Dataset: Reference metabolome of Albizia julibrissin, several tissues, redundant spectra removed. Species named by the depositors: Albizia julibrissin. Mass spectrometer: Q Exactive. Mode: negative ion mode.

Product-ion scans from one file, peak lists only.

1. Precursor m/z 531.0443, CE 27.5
96.9589(9999)

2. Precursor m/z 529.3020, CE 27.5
59.0125(1510)
71.0126(2490)
75.0075(2140)
85.0283(2759)
99.0077(1800)
113.0234(4240)
249.0615(2170)
267.0723(1150)
279.2330(9691)
529.3022(9999)

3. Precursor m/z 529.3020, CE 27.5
59.0125(1440)
71.0126(930)
89.0232(860)
101.0232(970)
195.1383(900)
223.1338(620)
253.0927(4060)
275.2018(590)
293.2123(9999)
294.2155(990)

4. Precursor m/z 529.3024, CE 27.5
59.0126(1369)
71.0126(1529)
75.0076(1999)
85.0283(2090)
99.0078(920)
113.0233(3091)
249.0616(2600)
279.2330(9999)
280.2367(760)
529.3019(9721)

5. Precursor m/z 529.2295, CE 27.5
59.0125(2529)
71.0126(3169)
75.0075(2430)
85.0283(2971)
99.0076(1160)
101.0232(1240)
113.0234(2929)
193.0864(5668)
270.0172(1160)
529.2289(9999)

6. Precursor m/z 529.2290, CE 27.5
59.0125(1230)
71.0125(950)
80.9639(1280)
89.0233(620)
99.0077(410)
101.0233(450)
113.9947(670)
125.0235(440)
174.0162(9999)
225.0076(430)

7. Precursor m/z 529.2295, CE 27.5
59.0125(2529)
71.0126(3169)
75.0075(2430)
85.0283(2971)
99.0076(1160)
101.0232(1240)
113.0234(2929)
193.0864(5668)
270.0172(1160)
529.2289(9999)

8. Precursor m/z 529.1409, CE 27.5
67.0178(680)
99.0440(440)
111.0077(9999)
143.0341(4589)

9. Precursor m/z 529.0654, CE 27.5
96.9590(9999)
431.0987(590)

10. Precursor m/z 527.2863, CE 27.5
59.0126(660)
71.0126(490)
101.0233(450)
111.0805(770)
195.1384(500)
253.0928(1720)
291.1967(9999)
292.2001(1100)

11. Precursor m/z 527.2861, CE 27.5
59.0125(1880)
71.0125(1940)
75.0075(1999)
85.0282(2469)
99.0076(1020)
113.0233(4299)
249.0608(970)
267.0721(1100)
277.2172(6982)
527.2859(9999)

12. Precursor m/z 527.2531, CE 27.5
71.0126(670)
79.9561(890)
80.9639(6557)
94.9797(1550)
148.9905(610)
152.9854(820)
164.9853(1250)
183.1384(820)
225.0070(1629)
527.2532(9999)
